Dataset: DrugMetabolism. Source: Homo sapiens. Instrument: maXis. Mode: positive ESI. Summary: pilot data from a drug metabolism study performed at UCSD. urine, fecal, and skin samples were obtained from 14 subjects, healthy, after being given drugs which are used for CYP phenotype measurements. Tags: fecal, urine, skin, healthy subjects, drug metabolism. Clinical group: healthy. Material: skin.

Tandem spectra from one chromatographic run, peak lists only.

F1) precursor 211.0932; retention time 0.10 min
- mz 83.010 abund 9
- mz 83.073 abund 7
- mz 105.026 abund 25
- mz 149.032 abund 11
- mz 149.056 abund 100
- mz 150.963 abund 8
- mz 169.081 abund 9
- mz 174.974 abund 7
- mz 175.091 abund 11
- mz 202.980 abund 8

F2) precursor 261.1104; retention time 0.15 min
- mz 135.106 abund 5
- mz 168.973 abund 10
- mz 187.027 abund 5
- mz 212.983 abund 5
- mz 216.991 abund 9
- mz 242.947 abund 6
- mz 261.110 abund 100

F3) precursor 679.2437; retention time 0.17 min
- mz 114.842 abund 4
- mz 318.839 abund 4
- mz 324.018 abund 6
- mz 337.104 abund 65
- mz 338.105 abund 12
- mz 365.136 abund 100
- mz 366.139 abund 21
- mz 367.138 abund 3
- mz 507.067 abund 4
- mz 556.878 abund 4

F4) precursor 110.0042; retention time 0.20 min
- mz 82.008 abund 100
- mz 83.007 abund 18
- mz 86.987 abund 94
- mz 87.987 abund 6
- mz 96.985 abund 15
- mz 100.020 abund 68
- mz 100.920 abund 6
- mz 101.022 abund 12
- mz 104.999 abund 73
- mz 110.005 abund 80

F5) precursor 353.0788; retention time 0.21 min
- mz 90.970 abund 31
- mz 106.945 abund 18
- mz 203.050 abund 21
- mz 216.947 abund 33
- mz 234.957 abund 42
- mz 249.027 abund 18
- mz 250.940 abund 19
- mz 300.919 abund 29
- mz 351.078 abund 18
- mz 353.080 abund 100

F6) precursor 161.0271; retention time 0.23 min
- mz 85.025 abund 2
- mz 103.017 abund 2
- mz 133.031 abund 14
- mz 142.017 abund 1
- mz 143.029 abund 1
- mz 149.043 abund 2
- mz 150.031 abund 2
- mz 151.041 abund 6
- mz 153.040 abund 2
- mz 161.027 abund 100

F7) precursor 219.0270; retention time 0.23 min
- mz 130.999 abund 60
- mz 133.033 abund 27
- mz 149.010 abund 44
- mz 161.023 abund 59
- mz 167.023 abund 34
- mz 177.009 abund 100
- mz 177.059 abund 43
- mz 192.070 abund 28
- mz 192.990 abund 57
- mz 195.015 abund 33

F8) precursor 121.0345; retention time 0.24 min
- mz 84.038 abund 3
- mz 97.028 abund 3
- mz 97.998 abund 5
- mz 102.050 abund 28
- mz 110.068 abund 8
- mz 111.076 abund 4
- mz 121.035 abund 100

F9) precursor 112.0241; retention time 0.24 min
- mz 75.004 abund 25
- mz 82.975 abund 6
- mz 84.010 abund 41
- mz 90.010 abund 15
- mz 93.015 abund 75
- mz 99.016 abund 50
- mz 102.019 abund 11
- mz 103.019 abund 12
- mz 106.024 abund 9
- mz 112.024 abund 100

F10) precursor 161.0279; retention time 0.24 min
- mz 106.011 abund 5
- mz 115.020 abund 12
- mz 121.030 abund 5
- mz 130.046 abund 11
- mz 133.032 abund 26
- mz 143.032 abund 8
- mz 145.044 abund 6
- mz 147.036 abund 5
- mz 152.043 abund 4
- mz 161.028 abund 100

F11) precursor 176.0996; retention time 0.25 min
- mz 112.027 abund 7
- mz 112.072 abund 13
- mz 113.068 abund 17
- mz 116.065 abund 9
- mz 121.028 abund 5
- mz 129.097 abund 4
- mz 130.998 abund 7
- mz 158.090 abund 6
- mz 159.074 abund 100
- mz 176.101 abund 37

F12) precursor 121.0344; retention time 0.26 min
- mz 93.017 abund 5
- mz 93.040 abund 17
- mz 102.052 abund 14
- mz 103.052 abund 11
- mz 104.862 abund 3
- mz 119.011 abund 7
- mz 121.034 abund 100

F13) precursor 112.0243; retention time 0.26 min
- mz 75.003 abund 15
- mz 75.041 abund 11
- mz 84.012 abund 23
- mz 90.007 abund 12
- mz 93.015 abund 100
- mz 98.037 abund 8
- mz 99.015 abund 19
- mz 106.030 abund 11
- mz 112.024 abund 63

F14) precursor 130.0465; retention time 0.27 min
- mz 83.011 abund 3
- mz 84.039 abund 33
- mz 85.021 abund 2
- mz 85.042 abund 2
- mz 99.002 abund 3
- mz 100.986 abund 2
- mz 110.970 abund 2
- mz 112.069 abund 3
- mz 112.991 abund 2
- mz 130.045 abund 100

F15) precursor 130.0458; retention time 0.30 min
- mz 84.039 abund 19
- mz 119.996 abund 2
- mz 130.046 abund 100

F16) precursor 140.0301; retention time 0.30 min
- mz 90.944 abund 6
- mz 93.018 abund 8
- mz 93.043 abund 6
- mz 96.014 abund 7
- mz 112.007 abund 6
- mz 114.021 abund 6
- mz 117.019 abund 7
- mz 121.035 abund 100
- mz 122.040 abund 10
- mz 140.030 abund 23

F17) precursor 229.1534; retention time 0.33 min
- mz 130.048 abund 13
- mz 131.043 abund 5
- mz 142.078 abund 5
- mz 145.017 abund 6
- mz 149.057 abund 9
- mz 159.997 abund 8
- mz 183.108 abund 5
- mz 185.097 abund 5
- mz 212.928 abund 5
- mz 229.154 abund 100

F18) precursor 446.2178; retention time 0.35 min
- mz 86.090 abund 27
- mz 132.096 abund 100
- mz 133.104 abund 11
- mz 149.057 abund 46
- mz 199.052 abund 7
- mz 201.035 abund 8
- mz 246.024 abund 7
- mz 308.065 abund 10
- mz 310.084 abund 7
- mz 338.102 abund 10

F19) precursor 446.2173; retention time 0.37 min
- mz 86.091 abund 24
- mz 131.077 abund 3
- mz 132.099 abund 100
- mz 133.102 abund 15
- mz 134.046 abund 4
- mz 149.057 abund 12
- mz 207.005 abund 3
- mz 276.048 abund 3
- mz 338.112 abund 6
- mz 355.059 abund 3

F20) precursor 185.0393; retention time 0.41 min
- mz 79.015 abund 7
- mz 83.045 abund 6
- mz 93.051 abund 5
- mz 124.032 abund 6
- mz 138.082 abund 5
- mz 153.953 abund 6
- mz 156.080 abund 8
- mz 166.048 abund 12
- mz 182.987 abund 7
- mz 185.040 abund 100

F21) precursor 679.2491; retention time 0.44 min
- mz 243.079 abund 4
- mz 276.041 abund 3
- mz 337.104 abund 46
- mz 338.110 abund 13
- mz 365.134 abund 100
- mz 366.136 abund 19
- mz 367.131 abund 4
- mz 437.011 abund 4
- mz 517.150 abund 4
- mz 573.966 abund 4

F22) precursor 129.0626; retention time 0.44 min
- mz 85.023 abund 5
- mz 101.066 abund 8
- mz 110.028 abund 7
- mz 110.042 abund 6
- mz 114.038 abund 10
- mz 129.060 abund 100

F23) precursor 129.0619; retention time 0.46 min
- mz 101.065 abund 16
- mz 110.035 abund 5
- mz 111.005 abund 6
- mz 123.975 abund 5
- mz 129.062 abund 100

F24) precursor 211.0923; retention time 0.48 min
- mz 105.029 abund 13
- mz 129.070 abund 6
- mz 143.987 abund 6
- mz 148.967 abund 6
- mz 149.035 abund 7
- mz 149.058 abund 100
- mz 150.060 abund 10
- mz 155.042 abund 6
- mz 159.044 abund 5
- mz 211.090 abund 13

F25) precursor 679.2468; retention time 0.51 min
- mz 152.045 abund 4
- mz 337.105 abund 56
- mz 338.106 abund 13
- mz 342.944 abund 5
- mz 349.058 abund 4
- mz 365.138 abund 100
- mz 366.140 abund 25
- mz 367.136 abund 5
- mz 439.525 abund 4
- mz 489.109 abund 5

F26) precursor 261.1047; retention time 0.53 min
- mz 115.034 abund 51
- mz 190.038 abund 45
- mz 190.951 abund 53
- mz 200.090 abund 43
- mz 201.034 abund 38
- mz 209.167 abund 45
- mz 213.135 abund 40
- mz 218.137 abund 45
- mz 230.087 abund 59
- mz 244.106 abund 100

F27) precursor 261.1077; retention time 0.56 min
- mz 110.054 abund 12
- mz 118.082 abund 9
- mz 149.052 abund 8
- mz 167.066 abund 12
- mz 174.073 abund 10
- mz 174.114 abund 9
- mz 179.955 abund 8
- mz 205.989 abund 8
- mz 244.067 abund 12
- mz 261.111 abund 100

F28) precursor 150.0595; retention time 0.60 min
- mz 105.028 abund 37
- mz 106.032 abund 10
- mz 115.996 abund 11
- mz 117.876 abund 9
- mz 132.006 abund 13
- mz 138.040 abund 15
- mz 150.059 abund 100

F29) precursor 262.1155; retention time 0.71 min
- mz 109.099 abund 35
- mz 141.075 abund 29
- mz 142.932 abund 41
- mz 169.887 abund 24
- mz 185.001 abund 47
- mz 194.944 abund 32
- mz 213.077 abund 40
- mz 234.974 abund 28
- mz 246.979 abund 27
- mz 262.112 abund 100

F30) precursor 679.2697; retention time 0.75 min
- mz 337.105 abund 94
- mz 338.110 abund 29
- mz 365.072 abund 5
- mz 365.135 abund 100
- mz 366.138 abund 21
- mz 424.074 abund 6
- mz 430.819 abund 5
- mz 441.052 abund 5
- mz 453.119 abund 6
- mz 584.291 abund 5

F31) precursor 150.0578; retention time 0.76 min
- mz 105.027 abund 43
- mz 111.042 abund 9
- mz 148.041 abund 14
- mz 150.060 abund 100

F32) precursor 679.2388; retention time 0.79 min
- mz 296.894 abund 5
- mz 337.108 abund 59
- mz 338.110 abund 9
- mz 339.124 abund 5
- mz 365.138 abund 100
- mz 366.140 abund 31
- mz 472.982 abund 5
- mz 488.960 abund 7
- mz 501.966 abund 5
- mz 658.670 abund 5

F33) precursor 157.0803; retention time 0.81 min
- mz 94.037 abund 7
- mz 106.987 abund 14
- mz 111.072 abund 8
- mz 125.001 abund 10
- mz 133.050 abund 8
- mz 138.024 abund 8
- mz 138.938 abund 9
- mz 139.983 abund 7
- mz 147.033 abund 9
- mz 157.081 abund 100

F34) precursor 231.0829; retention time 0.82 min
- mz 105.027 abund 100
- mz 111.076 abund 47
- mz 130.995 abund 79
- mz 141.059 abund 63
- mz 172.028 abund 61
- mz 186.145 abund 50
- mz 188.109 abund 76
- mz 195.026 abund 68
- mz 195.047 abund 92
- mz 215.139 abund 61

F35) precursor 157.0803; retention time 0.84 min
- mz 106.988 abund 7
- mz 116.000 abund 19
- mz 121.103 abund 7
- mz 124.970 abund 7
- mz 124.996 abund 10
- mz 129.016 abund 6
- mz 132.976 abund 6
- mz 133.034 abund 7
- mz 137.011 abund 6
- mz 157.080 abund 100

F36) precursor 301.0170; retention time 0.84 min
- mz 163.073 abund 9
- mz 185.078 abund 11
- mz 186.090 abund 25
- mz 221.028 abund 10
- mz 221.059 abund 100
- mz 222.056 abund 22
- mz 223.057 abund 36
- mz 243.932 abund 7
- mz 283.066 abund 6
- mz 301.017 abund 8

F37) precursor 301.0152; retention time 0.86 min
- mz 185.080 abund 6
- mz 186.087 abund 16
- mz 187.099 abund 4
- mz 204.033 abund 3
- mz 221.058 abund 100
- mz 222.059 abund 14
- mz 223.054 abund 12
- mz 257.233 abund 4
- mz 262.071 abund 3
- mz 301.017 abund 21

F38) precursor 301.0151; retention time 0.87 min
- mz 152.049 abund 3
- mz 164.924 abund 3
- mz 185.080 abund 8
- mz 186.088 abund 12
- mz 204.031 abund 11
- mz 221.058 abund 100
- mz 222.064 abund 18
- mz 223.055 abund 15
- mz 282.916 abund 3
- mz 289.966 abund 3

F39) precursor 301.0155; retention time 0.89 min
- mz 111.038 abund 3
- mz 185.081 abund 4
- mz 186.086 abund 14
- mz 187.094 abund 4
- mz 204.033 abund 4
- mz 221.058 abund 100
- mz 222.062 abund 10
- mz 223.058 abund 12
- mz 265.179 abund 3
- mz 301.012 abund 17

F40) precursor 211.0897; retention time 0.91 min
- mz 105.029 abund 23
- mz 124.077 abund 8
- mz 149.056 abund 100
- mz 150.062 abund 17
- mz 164.052 abund 8
- mz 164.092 abund 8
- mz 167.069 abund 16
- mz 183.063 abund 8
- mz 195.122 abund 17
- mz 211.090 abund 29

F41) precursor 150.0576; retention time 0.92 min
- mz 105.032 abund 98
- mz 132.000 abund 28
- mz 150.058 abund 100

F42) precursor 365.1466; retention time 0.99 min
- mz 135.015 abund 21
- mz 197.118 abund 25
- mz 208.973 abund 17
- mz 227.068 abund 20
- mz 233.077 abund 100
- mz 261.059 abund 17
- mz 268.981 abund 17
- mz 282.032 abund 23
- mz 352.930 abund 26
- mz 363.136 abund 19

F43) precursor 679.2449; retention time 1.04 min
- mz 337.103 abund 55
- mz 338.103 abund 28
- mz 365.136 abund 100
- mz 365.177 abund 9
- mz 366.137 abund 19
- mz 380.983 abund 5
- mz 477.907 abund 6
- mz 491.912 abund 4
- mz 526.455 abund 4
- mz 638.879 abund 7

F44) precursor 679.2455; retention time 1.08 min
- mz 320.820 abund 4
- mz 336.961 abund 4
- mz 337.106 abund 28
- mz 338.112 abund 16
- mz 339.116 abund 5
- mz 365.135 abund 100
- mz 366.138 abund 32
- mz 426.835 abund 4
- mz 508.933 abund 4
- mz 622.033 abund 4

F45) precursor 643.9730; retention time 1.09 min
- mz 315.117 abund 47
- mz 365.127 abund 100
- mz 373.047 abund 53
- mz 405.777 abund 53
- mz 422.497 abund 60
- mz 454.106 abund 51
- mz 461.873 abund 58
- mz 489.499 abund 71
- mz 528.942 abund 58
- mz 640.987 abund 62

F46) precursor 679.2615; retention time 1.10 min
- mz 300.061 abund 5
- mz 337.108 abund 37
- mz 338.108 abund 9
- mz 365.137 abund 100
- mz 366.141 abund 23
- mz 388.076 abund 4
- mz 478.580 abund 4
- mz 508.933 abund 4
- mz 535.601 abund 3
- mz 660.791 abund 3

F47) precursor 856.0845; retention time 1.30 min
- mz 233.078 abund 100
- mz 234.084 abund 10
- mz 235.056 abund 70
- mz 384.105 abund 8
- mz 458.785 abund 7
- mz 507.179 abund 7
- mz 604.890 abund 8
- mz 644.010 abund 24
- mz 645.968 abund 8
- mz 810.784 abund 8

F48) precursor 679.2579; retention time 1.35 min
- mz 205.102 abund 7
- mz 337.058 abund 7
- mz 337.108 abund 62
- mz 338.097 abund 12
- mz 365.137 abund 100
- mz 366.142 abund 25
- mz 368.159 abund 7
- mz 388.183 abund 7
- mz 502.913 abund 7
- mz 548.387 abund 7

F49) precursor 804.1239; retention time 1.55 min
- mz 181.082 abund 17
- mz 183.098 abund 100
- mz 184.098 abund 10
- mz 404.826 abund 5
- mz 411.985 abund 6
- mz 470.015 abund 5
- mz 604.675 abund 5
- mz 622.042 abund 9
- mz 644.016 abund 14
- mz 662.261 abund 5

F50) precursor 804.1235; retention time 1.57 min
- mz 165.086 abund 7
- mz 182.088 abund 9
- mz 183.096 abund 100
- mz 184.101 abund 10
- mz 185.104 abund 11
- mz 621.061 abund 8
- mz 644.012 abund 27
- mz 645.019 abund 9
- mz 677.959 abund 8
- mz 705.952 abund 9

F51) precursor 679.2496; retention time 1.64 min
- mz 337.104 abund 49
- mz 338.110 abund 5
- mz 365.138 abund 100
- mz 366.138 abund 29
- mz 370.071 abund 4
- mz 442.449 abund 4
- mz 488.956 abund 4
- mz 514.993 abund 5
- mz 560.874 abund 4
- mz 585.167 abund 4

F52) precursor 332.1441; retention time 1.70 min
- mz 105.029 abund 11
- mz 145.086 abund 4
- mz 149.056 abund 100
- mz 150.059 abund 16
- mz 151.097 abund 4
- mz 239.128 abund 5
- mz 245.069 abund 4
- mz 269.129 abund 4
- mz 294.195 abund 5
- mz 322.974 abund 4

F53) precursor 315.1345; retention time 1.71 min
- mz 105.028 abund 14
- mz 136.051 abund 2
- mz 148.979 abund 3
- mz 149.057 abund 100
- mz 150.062 abund 12
- mz 249.042 abund 2
- mz 268.923 abund 2
- mz 305.990 abund 2
- mz 307.150 abund 2
- mz 313.151 abund 2

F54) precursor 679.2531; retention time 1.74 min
- mz 210.047 abund 4
- mz 243.100 abund 5
- mz 337.104 abund 46
- mz 338.112 abund 8
- mz 365.137 abund 100
- mz 366.138 abund 22
- mz 373.093 abund 3
- mz 393.898 abund 3
- mz 405.855 abund 3
- mz 409.967 abund 4

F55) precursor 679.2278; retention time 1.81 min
- mz 262.898 abund 4
- mz 337.103 abund 54
- mz 363.250 abund 4
- mz 365.076 abund 5
- mz 365.137 abund 100
- mz 366.098 abund 6
- mz 366.139 abund 27
- mz 367.141 abund 5
- mz 547.948 abund 4
- mz 561.034 abund 5

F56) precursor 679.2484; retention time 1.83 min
- mz 337.108 abund 45
- mz 338.111 abund 9
- mz 365.061 abund 4
- mz 365.135 abund 100
- mz 366.141 abund 40
- mz 369.052 abund 3
- mz 383.990 abund 4
- mz 411.025 abund 3
- mz 423.940 abund 3
- mz 488.927 abund 3

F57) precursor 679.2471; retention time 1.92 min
- mz 337.104 abund 59
- mz 338.103 abund 13
- mz 352.918 abund 4
- mz 365.069 abund 3
- mz 365.136 abund 100
- mz 366.138 abund 22
- mz 367.135 abund 4
- mz 529.034 abund 4
- mz 579.926 abund 4
- mz 622.036 abund 6

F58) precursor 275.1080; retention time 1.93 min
- mz 117.049 abund 40
- mz 139.071 abund 40
- mz 165.052 abund 60
- mz 169.135 abund 100
- mz 201.061 abund 44
- mz 219.048 abund 38
- mz 222.221 abund 52
- mz 229.101 abund 52
- mz 238.008 abund 58
- mz 259.113 abund 38

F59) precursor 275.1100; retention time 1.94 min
- mz 105.031 abund 7
- mz 163.032 abund 6
- mz 163.984 abund 6
- mz 207.030 abund 6
- mz 217.106 abund 7
- mz 219.047 abund 6
- mz 228.155 abund 7
- mz 229.001 abund 6
- mz 230.070 abund 6
- mz 275.108 abund 100

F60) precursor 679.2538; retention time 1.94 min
- mz 279.814 abund 4
- mz 337.106 abund 46
- mz 338.112 abund 15
- mz 365.134 abund 100
- mz 366.142 abund 22
- mz 386.952 abund 5
- mz 407.021 abund 4
- mz 474.034 abund 4
- mz 495.103 abund 4
- mz 502.060 abund 5

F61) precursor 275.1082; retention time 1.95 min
- mz 185.035 abund 10
- mz 185.100 abund 5
- mz 200.992 abund 6
- mz 221.037 abund 7
- mz 229.035 abund 7
- mz 234.954 abund 6
- mz 236.024 abund 7
- mz 246.983 abund 5
- mz 252.002 abund 6
- mz 275.110 abund 100

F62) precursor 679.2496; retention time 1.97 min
- mz 325.117 abund 5
- mz 337.102 abund 59
- mz 338.112 abund 16
- mz 351.148 abund 4
- mz 365.136 abund 100
- mz 366.139 abund 15
- mz 366.167 abund 7
- mz 367.140 abund 7
- mz 440.420 abund 5
- mz 468.496 abund 4

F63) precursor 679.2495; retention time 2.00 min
- mz 153.054 abund 4
- mz 337.104 abund 65
- mz 338.103 abund 4
- mz 365.071 abund 5
- mz 365.135 abund 100
- mz 366.143 abund 25
- mz 367.138 abund 9
- mz 510.543 abund 4
- mz 602.051 abund 3
- mz 647.427 abund 3

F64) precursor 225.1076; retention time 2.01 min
- mz 99.037 abund 9
- mz 163.028 abund 9
- mz 166.121 abund 10
- mz 184.001 abund 12
- mz 202.998 abund 8
- mz 207.139 abund 13
- mz 208.066 abund 9
- mz 213.968 abund 9
- mz 214.932 abund 8
- mz 225.109 abund 100

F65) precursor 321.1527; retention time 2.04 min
- mz 132.099 abund 9
- mz 178.998 abund 10
- mz 233.006 abund 9
- mz 237.975 abund 9
- mz 270.931 abund 9
- mz 273.029 abund 10
- mz 303.138 abund 37
- mz 304.142 abund 10
- mz 311.034 abund 11
- mz 321.149 abund 100

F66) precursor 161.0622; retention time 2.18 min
- mz 105.028 abund 3
- mz 125.058 abund 4
- mz 139.053 abund 21
- mz 143.065 abund 3
- mz 145.016 abund 3
- mz 148.053 abund 4
- mz 161.062 abund 100

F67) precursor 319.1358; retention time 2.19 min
- mz 116.074 abund 4
- mz 149.059 abund 5
- mz 212.031 abund 3
- mz 243.064 abund 4
- mz 246.980 abund 4
- mz 261.131 abund 8
- mz 262.131 abund 4
- mz 299.165 abund 4
- mz 313.042 abund 4
- mz 319.135 abund 100

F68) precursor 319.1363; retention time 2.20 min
- mz 151.068 abund 4
- mz 181.047 abund 4
- mz 183.040 abund 5
- mz 241.195 abund 5
- mz 256.103 abund 5
- mz 261.130 abund 21
- mz 291.029 abund 5
- mz 297.975 abund 4
- mz 317.123 abund 11
- mz 319.136 abund 100

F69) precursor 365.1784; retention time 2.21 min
- mz 135.034 abund 2
- mz 137.054 abund 2
- mz 163.076 abund 3
- mz 167.069 abund 9
- mz 210.019 abund 2
- mz 333.130 abund 2
- mz 347.167 abund 26
- mz 348.184 abund 4
- mz 349.191 abund 3
- mz 365.177 abund 100

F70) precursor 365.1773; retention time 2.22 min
- mz 138.060 abund 2
- mz 168.072 abund 2
- mz 219.050 abund 2
- mz 243.110 abund 3
- mz 254.104 abund 2
- mz 347.166 abund 23
- mz 348.174 abund 2
- mz 349.177 abund 3
- mz 363.164 abund 10
- mz 365.178 abund 100

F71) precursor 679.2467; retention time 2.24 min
- mz 279.085 abund 3
- mz 337.105 abund 57
- mz 337.273 abund 3
- mz 338.106 abund 10
- mz 365.138 abund 100
- mz 366.140 abund 18
- mz 367.144 abund 5
- mz 395.069 abund 3
- mz 437.120 abund 3
- mz 536.616 abund 3

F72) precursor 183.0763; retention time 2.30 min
- mz 121.920 abund 7
- mz 125.094 abund 11
- mz 126.042 abund 10
- mz 141.953 abund 10
- mz 150.042 abund 9
- mz 159.966 abund 24
- mz 161.063 abund 27
- mz 167.019 abund 8
- mz 173.115 abund 8
- mz 183.078 abund 100

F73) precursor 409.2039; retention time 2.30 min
- mz 183.146 abund 2
- mz 321.112 abund 2
- mz 329.054 abund 2
- mz 365.145 abund 9
- mz 367.096 abund 4
- mz 368.226 abund 3
- mz 390.171 abund 2
- mz 391.195 abund 30
- mz 392.183 abund 3
- mz 409.205 abund 100

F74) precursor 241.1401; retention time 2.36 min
- mz 111.076 abund 5
- mz 126.051 abund 27
- mz 138.057 abund 7
- mz 149.084 abund 6
- mz 163.076 abund 6
- mz 207.117 abund 6
- mz 223.105 abund 12
- mz 225.157 abund 6
- mz 228.048 abund 5
- mz 241.140 abund 100

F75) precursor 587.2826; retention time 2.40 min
- mz 156.008 abund 21
- mz 181.083 abund 7
- mz 271.029 abund 100
- mz 272.035 abund 12
- mz 273.027 abund 13
- mz 305.137 abund 90
- mz 306.143 abund 35
- mz 337.107 abund 10
- mz 373.130 abund 12
- mz 418.077 abund 7

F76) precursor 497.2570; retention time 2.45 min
- mz 209.025 abund 6
- mz 233.071 abund 7
- mz 281.139 abund 7
- mz 303.109 abund 6
- mz 453.206 abund 20
- mz 479.249 abund 20
- mz 480.245 abund 6
- mz 495.174 abund 6
- mz 495.242 abund 17
- mz 497.257 abund 100

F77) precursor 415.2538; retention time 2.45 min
- mz 89.054 abund 50
- mz 123.112 abund 8
- mz 133.084 abund 100
- mz 176.087 abund 10
- mz 177.108 abund 46
- mz 213.077 abund 8
- mz 216.121 abund 21
- mz 221.136 abund 12
- mz 239.147 abund 9
- mz 415.257 abund 65

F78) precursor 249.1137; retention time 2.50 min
- mz 91.047 abund 4
- mz 101.068 abund 4
- mz 121.094 abund 4
- mz 157.059 abund 4
- mz 177.089 abund 4
- mz 191.104 abund 17
- mz 196.998 abund 6
- mz 227.104 abund 9
- mz 231.087 abund 5
- mz 249.116 abund 100

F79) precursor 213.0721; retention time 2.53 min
- mz 107.048 abund 9
- mz 135.079 abund 11
- mz 163.076 abund 34
- mz 164.077 abund 15
- mz 167.068 abund 100
- mz 168.070 abund 22
- mz 195.100 abund 50
- mz 196.034 abund 9
- mz 197.016 abund 9
- mz 203.073 abund 10

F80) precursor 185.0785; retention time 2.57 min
- mz 114.053 abund 5
- mz 125.054 abund 11
- mz 153.051 abund 69
- mz 154.061 abund 13
- mz 155.032 abund 20
- mz 156.070 abund 4
- mz 167.106 abund 4
- mz 170.055 abund 59
- mz 171.057 abund 5
- mz 185.077 abund 100

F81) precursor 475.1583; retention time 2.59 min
- mz 177.051 abund 9
- mz 191.105 abund 16
- mz 233.075 abund 11
- mz 250.083 abund 9
- mz 267.112 abund 10
- mz 369.123 abund 9
- mz 445.151 abund 9
- mz 473.180 abund 100
- mz 473.254 abund 9
- mz 475.160 abund 91

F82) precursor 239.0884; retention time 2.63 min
- mz 105.027 abund 7
- mz 106.032 abund 8
- mz 120.076 abund 14
- mz 148.113 abund 8
- mz 163.018 abund 8
- mz 163.073 abund 16
- mz 171.064 abund 9
- mz 178.057 abund 9
- mz 192.100 abund 25
- mz 239.086 abund 100

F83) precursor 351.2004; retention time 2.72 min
- mz 89.053 abund 70
- mz 133.083 abund 76
- mz 144.071 abund 100
- mz 166.088 abund 78
- mz 177.110 abund 47
- mz 188.099 abund 19
- mz 210.113 abund 25
- mz 221.155 abund 14
- mz 283.176 abund 18
- mz 349.154 abund 15

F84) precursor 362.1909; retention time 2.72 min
- mz 137.059 abund 3
- mz 161.057 abund 2
- mz 163.070 abund 5
- mz 207.097 abund 2
- mz 221.097 abund 3
- mz 287.125 abund 2
- mz 331.161 abund 2
- mz 359.676 abund 4
- mz 360.172 abund 3
- mz 362.192 abund 100

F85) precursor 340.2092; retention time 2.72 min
- mz 80.047 abund 18
- mz 89.054 abund 25
- mz 102.063 abund 15
- mz 111.067 abund 13
- mz 124.077 abund 19
- mz 133.082 abund 75
- mz 163.074 abund 34
- mz 177.111 abund 21
- mz 338.105 abund 100
- mz 338.219 abund 11

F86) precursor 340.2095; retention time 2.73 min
- mz 89.050 abund 12
- mz 111.068 abund 12
- mz 117.086 abund 9
- mz 124.078 abund 10
- mz 133.082 abund 27
- mz 134.091 abund 9
- mz 146.084 abund 11
- mz 163.073 abund 19
- mz 338.108 abund 100
- mz 338.162 abund 9

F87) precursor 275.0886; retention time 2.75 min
- mz 84.047 abund 5
- mz 111.078 abund 8
- mz 145.087 abund 7
- mz 165.112 abund 9
- mz 184.039 abund 7
- mz 186.034 abund 8
- mz 191.034 abund 7
- mz 197.115 abund 5
- mz 257.039 abund 6
- mz 275.089 abund 100

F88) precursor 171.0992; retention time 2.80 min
- mz 79.049 abund 5
- mz 83.045 abund 7
- mz 83.080 abund 51
- mz 97.096 abund 72
- mz 107.065 abund 5
- mz 107.081 abund 26
- mz 111.076 abund 6
- mz 125.091 abund 100
- mz 135.078 abund 8
- mz 171.098 abund 13

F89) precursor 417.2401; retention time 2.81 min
- mz 89.055 abund 36
- mz 133.081 abund 27
- mz 144.073 abund 31
- mz 166.088 abund 51
- mz 177.109 abund 25
- mz 188.102 abund 19
- mz 210.113 abund 26
- mz 263.081 abund 17
- mz 415.099 abund 15
- mz 415.171 abund 100

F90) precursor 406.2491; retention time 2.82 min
- mz 80.047 abund 19
- mz 89.055 abund 77
- mz 102.064 abund 37
- mz 124.076 abund 35
- mz 133.082 abund 100
- mz 146.091 abund 18
- mz 155.092 abund 20
- mz 155.103 abund 18
- mz 169.047 abund 15
- mz 177.111 abund 32

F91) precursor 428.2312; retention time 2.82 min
- mz 133.085 abund 8
- mz 175.091 abund 2
- mz 177.114 abund 3
- mz 232.069 abund 5
- mz 234.084 abund 3
- mz 331.188 abund 2
- mz 417.256 abund 4
- mz 425.727 abund 14
- mz 426.227 abund 3
- mz 428.231 abund 100

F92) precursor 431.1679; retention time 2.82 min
- mz 151.040 abund 7
- mz 232.074 abund 14
- mz 234.081 abund 8
- mz 279.126 abund 11
- mz 357.133 abund 8
- mz 428.231 abund 41
- mz 428.731 abund 100
- mz 429.151 abund 20
- mz 429.231 abund 43
- mz 431.166 abund 53

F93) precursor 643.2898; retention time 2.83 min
- mz 211.074 abund 50
- mz 212.078 abund 9
- mz 253.085 abund 16
- mz 279.138 abund 12
- mz 293.116 abund 16
- mz 297.149 abund 11
- mz 311.127 abund 100
- mz 312.132 abund 20
- mz 329.138 abund 40
- mz 330.140 abund 8

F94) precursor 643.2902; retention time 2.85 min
- mz 211.074 abund 58
- mz 212.077 abund 10
- mz 253.084 abund 18
- mz 279.137 abund 17
- mz 293.117 abund 17
- mz 297.147 abund 13
- mz 311.127 abund 100
- mz 312.131 abund 20
- mz 329.139 abund 43
- mz 330.142 abund 12

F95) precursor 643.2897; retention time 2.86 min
- mz 183.080 abund 11
- mz 211.073 abund 65
- mz 212.082 abund 12
- mz 251.109 abund 12
- mz 252.101 abund 9
- mz 279.139 abund 15
- mz 293.114 abund 11
- mz 311.127 abund 100
- mz 312.130 abund 22
- mz 329.136 abund 52

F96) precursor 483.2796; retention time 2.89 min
- mz 89.054 abund 100
- mz 133.082 abund 66
- mz 144.074 abund 40
- mz 166.087 abund 52
- mz 177.110 abund 57
- mz 188.102 abund 60
- mz 221.139 abund 42
- mz 232.129 abund 18
- mz 265.165 abund 23
- mz 481.265 abund 16

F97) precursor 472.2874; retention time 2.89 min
- mz 80.052 abund 15
- mz 89.052 abund 77
- mz 102.062 abund 46
- mz 124.075 abund 29
- mz 133.083 abund 100
- mz 134.083 abund 27
- mz 155.096 abund 75
- mz 177.108 abund 71
- mz 199.119 abund 28
- mz 232.128 abund 16

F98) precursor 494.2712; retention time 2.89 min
- mz 89.054 abund 5
- mz 144.072 abund 3
- mz 166.087 abund 3
- mz 177.112 abund 3
- mz 188.103 abund 5
- mz 337.098 abund 3
- mz 483.271 abund 4
- mz 491.263 abund 10
- mz 491.765 abund 5
- mz 494.269 abund 100

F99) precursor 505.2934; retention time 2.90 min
- mz 89.054 abund 66
- mz 133.082 abund 100
- mz 144.072 abund 50
- mz 166.088 abund 52
- mz 177.110 abund 51
- mz 188.100 abund 45
- mz 221.139 abund 46
- mz 232.130 abund 32
- mz 254.139 abund 39
- mz 503.203 abund 46

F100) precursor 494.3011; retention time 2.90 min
- mz 89.053 abund 100
- mz 124.077 abund 31
- mz 133.083 abund 71
- mz 146.092 abund 24
- mz 155.098 abund 43
- mz 164.104 abund 15
- mz 177.110 abund 67
- mz 199.127 abund 15
- mz 221.136 abund 33
- mz 334.132 abund 54

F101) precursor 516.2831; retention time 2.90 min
- mz 133.082 abund 7
- mz 144.075 abund 4
- mz 166.087 abund 3
- mz 188.102 abund 5
- mz 210.114 abund 2
- mz 232.127 abund 3
- mz 513.270 abund 6
- mz 513.784 abund 6
- mz 514.281 abund 5
- mz 516.283 abund 100

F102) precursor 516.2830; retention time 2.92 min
- mz 89.053 abund 19
- mz 102.064 abund 14
- mz 133.081 abund 42
- mz 177.108 abund 50
- mz 199.125 abund 12
- mz 221.134 abund 13
- mz 230.067 abund 10
- mz 513.272 abund 12
- mz 513.781 abund 11
- mz 516.286 abund 100

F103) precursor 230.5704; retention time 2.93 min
- mz 105.029 abund 100
- mz 149.056 abund 27
- mz 150.060 abund 14
- mz 160.990 abund 12
- mz 163.027 abund 16
- mz 179.001 abund 15
- mz 197.011 abund 31
- mz 207.053 abund 20
- mz 215.021 abund 22
- mz 225.065 abund 12

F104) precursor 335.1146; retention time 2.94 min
- mz 105.028 abund 5
- mz 145.014 abund 3
- mz 149.058 abund 2
- mz 160.988 abund 2
- mz 207.053 abund 3
- mz 215.023 abund 2
- mz 230.069 abund 100
- mz 231.073 abund 6
- mz 267.056 abund 6
- mz 285.065 abund 3

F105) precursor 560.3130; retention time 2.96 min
- mz 89.054 abund 32
- mz 133.083 abund 79
- mz 155.098 abund 20
- mz 177.111 abund 55
- mz 178.114 abund 12
- mz 221.141 abund 19
- mz 337.102 abund 17
- mz 557.300 abund 18
- mz 557.837 abund 11
- mz 560.308 abund 100

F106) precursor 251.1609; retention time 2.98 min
- mz 108.056 abund 5
- mz 127.114 abund 5
- mz 181.084 abund 5
- mz 189.097 abund 5
- mz 218.095 abund 6
- mz 231.188 abund 6
- mz 233.078 abund 26
- mz 239.090 abund 5
- mz 247.083 abund 5
- mz 251.160 abund 100

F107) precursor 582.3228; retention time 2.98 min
- mz 89.055 abund 17
- mz 133.082 abund 40
- mz 177.110 abund 24
- mz 221.138 abund 12
- mz 267.156 abund 7
- mz 337.106 abund 13
- mz 571.335 abund 11
- mz 579.835 abund 10
- mz 580.337 abund 9
- mz 582.322 abund 100

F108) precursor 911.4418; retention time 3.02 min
- mz 107.044 abund 28
- mz 187.108 abund 22
- mz 281.153 abund 61
- mz 282.155 abund 22
- mz 283.169 abund 34
- mz 299.165 abund 29
- mz 307.172 abund 39
- mz 308.172 abund 11
- mz 317.175 abund 100
- mz 318.179 abund 27

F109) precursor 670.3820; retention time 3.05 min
- mz 89.054 abund 35
- mz 133.081 abund 28
- mz 149.056 abund 14
- mz 165.092 abund 13
- mz 221.140 abund 13
- mz 243.153 abund 13
- mz 294.143 abund 13
- mz 353.237 abund 14
- mz 668.388 abund 21
- mz 670.373 abund 100

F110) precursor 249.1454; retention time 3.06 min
- mz 129.067 abund 8
- mz 163.075 abund 8
- mz 175.071 abund 10
- mz 195.114 abund 10
- mz 197.002 abund 6
- mz 209.072 abund 9
- mz 232.166 abund 8
- mz 235.041 abund 6
- mz 243.123 abund 6
- mz 249.145 abund 100

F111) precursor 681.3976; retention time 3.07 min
- mz 89.052 abund 6
- mz 133.085 abund 6
- mz 181.067 abund 5
- mz 337.104 abund 84
- mz 338.111 abund 16
- mz 365.135 abund 100
- mz 366.139 abund 28
- mz 367.146 abund 7
- mz 369.231 abund 5
- mz 371.112 abund 8

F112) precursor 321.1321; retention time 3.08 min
- mz 99.075 abund 7
- mz 165.028 abund 3
- mz 167.105 abund 4
- mz 198.143 abund 3
- mz 227.076 abund 3
- mz 274.085 abund 3
- mz 303.242 abund 3
- mz 319.120 abund 16
- mz 319.168 abund 5
- mz 321.131 abund 100

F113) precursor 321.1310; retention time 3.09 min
- mz 123.043 abund 9
- mz 221.122 abund 5
- mz 267.136 abund 4
- mz 304.134 abund 5
- mz 311.031 abund 4
- mz 319.113 abund 15
- mz 319.151 abund 7
- mz 319.189 abund 8
- mz 319.306 abund 4
- mz 321.131 abund 100

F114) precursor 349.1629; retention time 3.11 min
- mz 111.076 abund 7
- mz 123.114 abund 6
- mz 163.089 abund 8
- mz 183.026 abund 6
- mz 195.110 abund 9
- mz 218.085 abund 6
- mz 274.090 abund 6
- mz 327.188 abund 7
- mz 330.275 abund 9
- mz 349.162 abund 100

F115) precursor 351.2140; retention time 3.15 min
- mz 172.083 abund 8
- mz 185.152 abund 7
- mz 266.058 abund 8
- mz 297.094 abund 7
- mz 322.143 abund 7
- mz 333.208 abund 12
- mz 349.117 abund 9
- mz 349.159 abund 76
- mz 349.198 abund 17
- mz 351.210 abund 100

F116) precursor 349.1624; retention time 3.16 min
- mz 81.062 abund 3
- mz 163.073 abund 2
- mz 174.116 abund 2
- mz 203.162 abund 3
- mz 231.061 abund 2
- mz 248.208 abund 2
- mz 259.123 abund 2
- mz 307.208 abund 2
- mz 347.215 abund 3
- mz 349.162 abund 100

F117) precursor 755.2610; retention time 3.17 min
- mz 165.083 abund 6
- mz 173.094 abund 5
- mz 335.182 abund 8
- mz 337.103 abund 100
- mz 337.197 abund 7
- mz 338.106 abund 33
- mz 441.152 abund 52
- mz 442.155 abund 20
- mz 487.808 abund 5
- mz 487.957 abund 6

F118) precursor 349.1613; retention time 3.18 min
- mz 138.099 abund 6
- mz 198.055 abund 5
- mz 209.059 abund 5
- mz 271.098 abund 5
- mz 293.180 abund 6
- mz 295.230 abund 7
- mz 321.099 abund 7
- mz 327.061 abund 4
- mz 347.180 abund 10
- mz 349.162 abund 100
